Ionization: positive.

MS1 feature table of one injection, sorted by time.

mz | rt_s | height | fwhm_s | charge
509.473 | 1034 | 1.1e2 | 11 | -
657.556 | 1034 | 9.2e1 | 7 | -
408.362 | 1034 | 8.1e1 | 4 | -
581.478 | 1034 | 7.3e1 | 9 | -
488.411 | 1034 | 7.0e1 | 3 | -
474.393 | 1034 | 6.9e1 | 6 | -
403.308 | 1034 | 6.6e1 | 3 | -
649.650 | 1034 | 5.9e1 | 4 | -
651.663 | 1034 | 4.7e1 | 6 | -
834.643 | 1034 | 3.8e1 | 7 | -
612.521 | 1034 | 1.2e2 | 8 | -
530.448 | 1034 | 9.8e1 | 10 | -
504.439 | 1034 | 8.5e1 | 7 | -
514.429 | 1034 | 7.9e1 | 5 | -
676.679 | 1034 | 7.7e1 | 2 | -
790.598 | 1034 | 5.8e1 | 6 | 1
717.567 | 1034 | 5.7e1 | 6 | -
741.600 | 1034 | 4.8e1 | 6 | -
555.572 | 1034 | 4.5e1 | 4 | -
259.156 | 1034 | 3.1e1 | 5 | -
499.407 | 1035 | 1.1e2 | 27 | -
451.400 | 1035 | 1.0e2 | 4 | -
565.543 | 1035 | 9.9e1 | 7 | -
630.604 | 1035 | 8.6e1 | 4 | -
385.297 | 1035 | 6.6e1 | 10 | -
511.501 | 1035 | 6.3e1 | 6 | -
630.476 | 1035 | 5.7e1 | 4 | -
753.617 | 1035 | 3.6e1 | 4 | -
467.420 | 1035 | 1.0e2 | 5 | -
624.641 | 1035 | 9.3e1 | 3 | -
515.433 | 1035 | 9.0e1 | 4 | -
577.548 | 1035 | 8.6e1 | 4 | -
641.549 | 1035 | 8.6e1 | 6 | -
654.579 | 1035 | 8.5e1 | 5 | -
593.582 | 1035 | 7.9e1 | 2 | -
697.587 | 1035 | 6.7e1 | 8 | -
617.583 | 1035 | 6.6e1 | 6 | -
462.403 | 1035 | 6.4e1 | 14 | -
383.335 | 1035 | 5.5e1 | 9 | -
457.365 | 1035 | 4.8e1 | 3 | -
611.202 | 1035 | 4.6e1 | 9 | -
730.559 | 1035 | 4.2e1 | 3 | -
461.294 | 1035 | 3.6e1 | 9 | -
774.590 | 1035 | 3.6e1 | 4 | -
583.490 | 1036 | 9.8e1 | 11 | -
450.402 | 1036 | 9.0e1 | 7 | -
516.449 | 1036 | 8.3e1 | 6 | -
406.334 | 1036 | 5.1e1 | 12 | -
229.144 | 1036 | 4.2e1 | 11 | -
327.257 | 1036 | 3.6e1 | 6 | -
530.456 | 1036 | 1.0e2 | 5 | -
504.449 | 1036 | 9.4e1 | 4 | -
671.574 | 1036 | 8.5e1 | 6 | -
666.684 | 1036 | 6.8e1 | 4 | -
638.652 | 1036 | 6.7e1 | 6 | -
471.375 | 1036 | 6.7e1 | 5 | -
567.464 | 1036 | 6.7e1 | 3 | -
688.683 | 1036 | 5.9e1 | 5 | -
472.387 | 1036 | 5.0e1 | 6 | -
458.359 | 1036 | 4.8e1 | 5 | -
513.419 | 1037 | 1.0e2 | 4 | -
408.358 | 1037 | 9.3e1 | 19 | -
655.558 | 1037 | 7.7e1 | 7 | -
585.496 | 1037 | 1.1e2 | 10 | -
584.494 | 1037 | 1.1e2 | 4 | -
480.445 | 1037 | 1.0e2 | 7 | -
672.540 | 1037 | 8.7e1 | 10 | -
581.587 | 1037 | 8.1e1 | 13 | -
674.663 | 1037 | 7.7e1 | 7 | -
619.604 | 1037 | 7.2e1 | 7 | -
435.369 | 1037 | 6.8e1 | 13 | -
497.480 | 1037 | 6.8e1 | 6 | -
368.305 | 1037 | 6.6e1 | 24 | -
672.649 | 1037 | 6.3e1 | 10 | -
486.389 | 1037 | 6.2e1 | 8 | -
434.379 | 1037 | 5.1e1 | 4 | -
355.288 | 1037 | 4.5e1 | 8 | -
149.026 | 1037 | 3.7e1 | 13 | -
427.403 | 1037 | 3.5e1 | 4 | -
528.542 | 1037 | 3.3e1 | 5 | -
730.736 | 1037 | 3.1e1 | 5 | -
771.618 | 1037 | 3.0e1 | 4 | -
705.548 | 1038 | 6.1e1 | 5 | -
713.623 | 1038 | 5.0e1 | 5 | -
569.587 | 1038 | 4.7e1 | 5 | -
349.292 | 1038 | 4.6e1 | 23 | -
761.591 | 1038 | 4.5e1 | 6 | -
702.704 | 1038 | 4.3e1 | 4 | -
577.537 | 1038 | 9.4e1 | 5 | -
429.316 | 1038 | 9.2e1 | 5 | -
488.406 | 1038 | 8.5e1 | 13 | -
703.567 | 1038 | 7.6e1 | 5 | -
567.565 | 1038 | 7.1e1 | 5 | -
607.518 | 1038 | 6.1e1 | 3 | -
448.387 | 1038 | 5.6e1 | 5 | -
729.573 | 1038 | 4.0e1 | 8 | -
514.538 | 1038 | 3.7e1 | 5 | -
775.599 | 1038 | 3.5e1 | 4 | -
610.632 | 1039 | 7.9e1 | 4 | -
399.321 | 1039 | 7.9e1 | 4 | -
502.427 | 1039 | 7.1e1 | 4 | -
514.420 | 1039 | 6.9e1 | 6 | -
610.515 | 1039 | 6.3e1 | 6 | -
733.553 | 1039 | 5.3e1 | 4 | -
291.253 | 1039 | 4.4e1 | 3 | -
591.548 | 1039 | 1.0e2 | 6 | -
654.592 | 1039 | 9.1e1 | 7 | -
501.417 | 1039 | 8.4e1 | 9 | -
476.419 | 1039 | 7.3e1 | 4 | -
668.605 | 1039 | 6.8e1 | 5 | -
595.606 | 1039 | 6.4e1 | 3 | -
597.619 | 1039 | 5.6e1 | 13 | -
749.537 | 1039 | 4.6e1 | 5 | -
559.483 | 1040 | 1.2e2 | 10 | -
459.348 | 1040 | 1.0e2 | 2 | -
644.620 | 1040 | 8.7e1 | 2 | -
407.338 | 1040 | 8.4e1 | 20 | -
685.451 | 1040 | 7.7e1 | 6 | -
752.545 | 1040 | 7.1e1 | 3 | -
652.683 | 1040 | 6.2e1 | 5 | -
457.360 | 1040 | 4.9e1 | 4 | -
759.592 | 1040 | 3.6e1 | 3 | -
731.518 | 1040 | 1.1e2 | 5 | -
616.576 | 1040 | 1.0e2 | 3 | -
670.594 | 1040 | 1.0e2 | 29 | -
540.543 | 1040 | 1.0e2 | 5 | 1
495.459 | 1040 | 1.0e2 | 4 | -
492.446 | 1040 | 9.4e1 | 8 | -
737.587 | 1040 | 6.2e1 | 5 | -
675.533 | 1040 | 4.8e1 | 3 | -
725.589 | 1040 | 4.2e1 | 6 | -
412.389 | 1040 | 3.2e1 | 6 | -
515.427 | 1041 | 9.4e1 | 10 | -
569.475 | 1041 | 9.4e1 | 7 | -
747.558 | 1041 | 9.2e1 | 8 | -
423.355 | 1041 | 8.9e1 | 4 | -
453.417 | 1041 | 8.6e1 | 8 | -
613.528 | 1041 | 8.4e1 | 5 | -
732.548 | 1041 | 7.7e1 | 5 | -
638.558 | 1041 | 7.2e1 | 3 | -
471.375 | 1041 | 7.1e1 | 2 | -
790.627 | 1041 | 5.6e1 | 6 | -
500.404 | 1041 | 4.3e1 | 3 | -
229.141 | 1041 | 4.1e1 | 5 | -
791.592 | 1041 | 3.8e1 | 4 | -
427.303 | 1041 | 3.4e1 | 9 | -
527.434 | 1041 | 1.1e2 | 15 | -
700.582 | 1041 | 1.1e2 | 14 | -
680.494 | 1041 | 9.4e1 | 3 | -
674.652 | 1041 | 9.3e1 | 7 | -
616.474 | 1041 | 8.8e1 | 4 | -
593.576 | 1041 | 8.1e1 | 3 | -
397.342 | 1041 | 7.7e1 | 7 | -
760.232 | 1041 | 7.5e1 | 4 | -
422.369 | 1041 | 7.2e1 | 18 | -
476.413 | 1041 | 7.1e1 | 8 | -
611.637 | 1041 | 5.4e1 | 4 | -
392.306 | 1041 | 5.4e1 | 4 | -
215.132 | 1041 | 4.2e1 | 6 | -
716.715 | 1041 | 3.4e1 | 6 | -
506.457 | 1042 | 1.1e2 | 6 | -
451.396 | 1042 | 1.0e2 | 6 | -
627.528 | 1042 | 9.2e1 | 2 | -
665.477 | 1042 | 6.7e1 | 7 | -
653.550 | 1042 | 6.6e1 | 7 | -
584.493 | 1042 | 1.1e2 | 4 | -
633.615 | 1042 | 7.1e1 | 5 | -
411.359 | 1042 | 6.9e1 | 14 | -
639.536 | 1042 | 6.2e1 | 5 | -
748.550 | 1042 | 6.0e1 | 4 | -
525.420 | 1042 | 4.7e1 | 5 | -
758.587 | 1042 | 4.5e1 | 3 | -
680.706 | 1042 | 4.4e1 | 7 | -
569.588 | 1042 | 4.2e1 | 6 | -
416.307 | 1042 | 3.9e1 | 4 | -
489.415 | 1043 | 1.2e2 | 17 | -
640.566 | 1043 | 1.0e2 | 9 | -
641.547 | 1043 | 7.9e1 | 5 | -
621.619 | 1043 | 7.5e1 | 7 | -
667.565 | 1043 | 7.3e1 | 5 | -
948.728 | 1043 | 7.2e1 | 4 | -
609.507 | 1043 | 6.7e1 | 5 | -
953.700 | 1043 | 6.4e1 | 4 | -
577.561 | 1043 | 6.2e1 | 4 | -
704.540 | 1043 | 4.9e1 | 7 | -
336.300 | 1043 | 4.7e1 | 5 | -
352.307 | 1043 | 4.6e1 | 25 | -
363.309 | 1043 | 3.1e1 | 4 | -
599.515 | 1043 | 1.0e2 | 4 | -
381.324 | 1043 | 6.1e1 | 6 | -
420.343 | 1043 | 5.9e1 | 12 | -
371.283 | 1043 | 5.6e1 | 5 | -
690.696 | 1043 | 5.5e1 | 4 | -
503.363 | 1043 | 5.2e1 | 3 | -
661.642 | 1043 | 5.1e1 | 4 | -
677.674 | 1043 | 4.1e1 | 6 | -
475.404 | 1044 | 8.5e1 | 6 | -
685.603 | 1044 | 6.6e1 | 4 | -
623.637 | 1044 | 6.2e1 | 5 | -
706.697 | 1044 | 5.2e1 | 4 | -
431.339 | 1044 | 4.9e1 | 5 | -
528.545 | 1044 | 3.4e1 | 5 | -
909.673 | 1044 | 9.9e1 | 5 | -
479.437 | 1044 | 9.1e1 | 4 | -
605.572 | 1044 | 8.8e1 | 6 | -
638.658 | 1044 | 8.0e1 | 2 | -
533.375 | 1044 | 7.6e1 | 21 | -
647.613 | 1044 | 7.6e1 | 4 | -
516.431 | 1044 | 7.2e1 | 4 | -
612.181 | 1044 | 7.1e1 | 8 | -
704.697 | 1044 | 6.4e1 | 5 | -
630.487 | 1044 | 6.1e1 | 4 | -
471.364 | 1044 | 5.0e1 | 4 | -
427.392 | 1044 | 3.2e1 | 5 | -
494.458 | 1045 | 1.1e2 | 9 | -
479.429 | 1045 | 1.1e2 | 10 | -
463.398 | 1045 | 1.0e2 | 12 | -
610.631 | 1045 | 9.5e1 | 4 | -
466.423 | 1045 | 9.5e1 | 11 | -
609.613 | 1045 | 6.5e1 | 4 | -
749.568 | 1045 | 5.7e1 | 5 | -
500.416 | 1045 | 5.7e1 | 6 | -
448.386 | 1045 | 5.6e1 | 11 | -
354.295 | 1045 | 5.2e1 | 13 | -
215.125 | 1045 | 4.5e1 | 3 | -
377.325 | 1045 | 4.1e1 | 4 | -
182.192 | 1045 | 3.6e1 | 16 | -
532.482 | 1045 | 1.1e2 | 15 | -
904.709 | 1045 | 9.8e1 | 4 | 1
657.561 | 1045 | 9.3e1 | 11 | -
541.450 | 1045 | 9.2e1 | 9 | -
408.364 | 1045 | 7.6e1 | 7 | -
313.240 | 1045 | 7.2e1 | 21 | -
660.506 | 1045 | 6.7e1 | 6 | -
462.395 | 1045 | 6.7e1 | 7 | -
476.422 | 1045 | 6.4e1 | 8 | -
789.623 | 1045 | 4.6e1 | 5 | -
874.695 | 1045 | 4.5e1 | 5 | -
718.549 | 1045 | 3.8e1 | 7 | -
616.483 | 1046 | 9.7e1 | 9 | -
449.384 | 1046 | 9.5e1 | 25 | -
540.553 | 1046 | 9.4e1 | 4 | -
568.583 | 1046 | 9.0e1 | 3 | -
397.348 | 1046 | 7.9e1 | 3 | -
422.372 | 1046 | 6.7e1 | 9 | -
773.254 | 1046 | 6.5e1 | 8 | -
486.398 | 1046 | 6.3e1 | 12 | -
474.392 | 1046 | 6.1e1 | 7 | -
322.299 | 1046 | 5.7e1 | 13 | -
383.329 | 1046 | 5.1e1 | 4 | -
403.312 | 1046 | 4.3e1 | 5 | -
719.540 | 1046 | 4.2e1 | 7 | -
865.645 | 1046 | 1.0e2 | 3 | -
641.556 | 1046 | 8.6e1 | 4 | -
423.351 | 1046 | 8.5e1 | 8 | -
417.312 | 1046 | 7.3e1 | 11 | -
669.567 | 1046 | 6.7e1 | 8 | -
554.463 | 1046 | 6.4e1 | 4 | -
652.679 | 1046 | 6.0e1 | 3 | -
690.682 | 1046 | 5.6e1 | 4 | -
837.586 | 1046 | 5.5e1 | 6 | -
830.664 | 1046 | 5.0e1 | 5 | -
881.624 | 1046 | 4.6e1 | 4 | -
694.727 | 1046 | 3.2e1 | 4 | -
559.494 | 1047 | 1.2e2 | 11 | -
577.519 | 1047 | 1.1e2 | 5 | -
698.616 | 1047 | 1.1e2 | 4 | -
565.547 | 1047 | 1.0e2 | 8 | -
558.493 | 1047 | 9.8e1 | 6 | -
391.294 | 1047 | 9.5e1 | 21 | -
624.644 | 1047 | 8.7e1 | 5 | -
489.340 | 1047 | 7.9e1 | 7 | -
673.576 | 1047 | 7.6e1 | 5 | -
693.510 | 1047 | 7.6e1 | 6 | -
502.427 | 1047 | 7.4e1 | 6 | -
471.371 | 1047 | 6.4e1 | 6 | -
740.642 | 1047 | 6.1e1 | 4 | -
498.510 | 1047 | 6.1e1 | 8 | -
837.599 | 1047 | 6.0e1 | 4 | -
521.476 | 1047 | 1.1e2 | 5 | -
477.409 | 1047 | 1.1e2 | 7 | -
503.428 | 1047 | 1.0e2 | 7 | -
712.625 | 1047 | 9.8e1 | 17 | -
682.617 | 1047 | 6.8e1 | 6 | -
716.566 | 1047 | 6.3e1 | 8 | -
732.570 | 1047 | 5.7e1 | 4 | -
782.664 | 1047 | 3.8e1 | 6 | -
556.580 | 1047 | 3.7e1 | 4 | -
662.653 | 1048 | 1.1e2 | 27 | -
506.463 | 1048 | 1.1e2 | 7 | -
554.558 | 1048 | 1.0e2 | 6 | -
583.498 | 1048 | 9.4e1 | 4 | -
629.539 | 1048 | 9.4e1 | 7 | -
544.476 | 1048 | 9.2e1 | 3 | -
553.447 | 1048 | 6.5e1 | 8 | -
623.627 | 1048 | 5.7e1 | 3 | -
672.651 | 1048 | 5.5e1 | 4 | -
291.255 | 1048 | 4.7e1 | 13 | -
434.370 | 1048 | 4.6e1 | 11 | -
831.662 | 1048 | 3.7e1 | 5 | -
617.495 | 1048 | 9.8e1 | 5 | -
423.359 | 1048 | 9.7e1 | 9 | -
478.435 | 1048 | 8.6e1 | 6 | -
425.375 | 1048 | 7.2e1 | 8 | -
778.572 | 1048 | 6.3e1 | 5 | -
661.509 | 1048 | 5.4e1 | 3 | -
692.709 | 1048 | 5.3e1 | 4 | -
367.313 | 1048 | 5.2e1 | 9 | -
432.355 | 1048 | 4.2e1 | 6 | -
335.283 | 1049 | 1.1e2 | 11 | -
575.517 | 1049 | 1.1e2 | 6 | -
733.567 | 1049 | 1.0e2 | 8 | 1
551.527 | 1049 | 9.6e1 | 9 | -
518.465 | 1049 | 9.2e1 | 4 | -
589.538 | 1049 | 8.5e1 | 10 | -
726.643 | 1049 | 7.4e1 | 6 | -
399.313 | 1049 | 7.1e1 | 8 | -
786.635 | 1049 | 6.7e1 | 3 | 1
774.244 | 1049 | 5.2e1 | 9 | 1
611.632 | 1049 | 5.0e1 | 9 | -
568.580 | 1049 | 1.1e2 | 18 | -
585.498 | 1049 | 1.1e2 | 8 | -
777.578 | 1049 | 1.1e2 | 6 | -
494.463 | 1049 | 1.0e2 | 8 | -
574.534 | 1049 | 9.8e1 | 5 | -
582.599 | 1049 | 9.3e1 | 8 | -
577.546 | 1049 | 9.0e1 | 4 | -
593.581 | 1049 | 8.1e1 | 6 | -
504.447 | 1049 | 7.9e1 | 5 | -
498.502 | 1049 | 5.4e1 | 5 | -
711.615 | 1049 | 5.3e1 | 5 | -
664.480 | 1049 | 5.1e1 | 2 | -
704.710 | 1049 | 5.1e1 | 12 | -
621.435 | 1049 | 4.3e1 | 4 | -
472.372 | 1049 | 3.8e1 | 5 | -
702.712 | 1049 | 3.7e1 | 3 | -
779.591 | 1049 | 3.6e1 | 3 | -
596.605 | 1050 | 1.2e2 | 7 | -
547.495 | 1050 | 1.1e2 | 8 | -
616.586 | 1050 | 9.3e1 | 4 | -
477.420 | 1050 | 9.0e1 | 6 | -
688.679 | 1050 | 8.4e1 | 14 | -
714.608 | 1050 | 8.2e1 | 5 | -
661.623 | 1050 | 7.0e1 | 3 | -
761.233 | 1050 | 7.0e1 | 14 | -
446.336 | 1050 | 6.8e1 | 5 | -
718.558 | 1050 | 5.4e1 | 5 | -
743.616 | 1050 | 5.1e1 | 3 | -
666.687 | 1050 | 5.0e1 | 4 | -
383.334 | 1050 | 5.0e1 | 13 | -
788.610 | 1050 | 4.1e1 | 5 | -
679.696 | 1050 | 3.4e1 | 6 | -
559.487 | 1050 | 1.1e2 | 14 | -
433.350 | 1050 | 6.2e1 | 17 | -
702.241 | 1050 | 4.2e1 | 4 | -
444.349 | 1050 | 3.9e1 | 4 | -
832.657 | 1050 | 3.8e1 | 10 | -
699.603 | 1051 | 1.1e2 | 8 | -
583.485 | 1051 | 8.2e1 | 10 | -
417.321 | 1051 | 7.6e1 | 7 | -
609.610 | 1051 | 7.0e1 | 3 | -
716.578 | 1051 | 5.8e1 | 4 | -
426.395 | 1051 | 5.3e1 | 7 | -
369.323 | 1051 | 3.2e1 | 6 | -
506.456 | 1051 | 1.1e2 | 9 | -
497.477 | 1051 | 7.4e1 | 4 | -
764.569 | 1051 | 6.9e1 | 6 | -
474.395 | 1051 | 6.3e1 | 7 | -
689.196 | 1051 | 4.9e1 | 5 | -
493.444 | 1052 | 1.1e2 | 26 | -
551.514 | 1052 | 1.1e2 | 4 | -
596.622 | 1052 | 9.4e1 | 8 | -
540.548 | 1052 | 9.3e1 | 14 | -
450.398 | 1052 | 7.8e1 | 10 | -
655.559 | 1052 | 7.8e1 | 14 | -
619.476 | 1052 | 7.3e1 | 3 | -
437.389 | 1052 | 7.0e1 | 3 | -
436.389 | 1052 | 5.2e1 | 8 | -
654.575 | 1052 | 1.1e2 | 4 | -
645.512 | 1052 | 1.1e2 | 5 | -
407.340 | 1052 | 9.0e1 | 13 | -
746.579 | 1052 | 7.9e1 | 28 | -
512.520 | 1052 | 7.8e1 | 17 | -
581.474 | 1052 | 6.6e1 | 5 | -
663.655 | 1052 | 5.7e1 | 4 | -
683.589 | 1052 | 5.5e1 | 2 | -
582.479 | 1052 | 5.3e1 | 11 | -
773.251 | 1052 | 5.0e1 | 3 | -
665.674 | 1052 | 3.9e1 | 6 | -
398.364 | 1052 | 3.7e1 | 5 | -
638.658 | 1053 | 9.2e1 | 8 | -
431.338 | 1053 | 6.4e1 | 7 | -
734.565 | 1053 | 4.5e1 | 8 | -
502.419 | 1053 | 6.9e1 | 7 | -
558.481 | 1054 | 1.1e2 | 13 | -
561.509 | 1054 | 1.1e2 | 8 | -
660.642 | 1054 | 9.1e1 | 15 | -
726.627 | 1054 | 8.6e1 | 4 | -
462.401 | 1054 | 7.2e1 | 7 | -
435.366 | 1054 | 6.1e1 | 7 | -
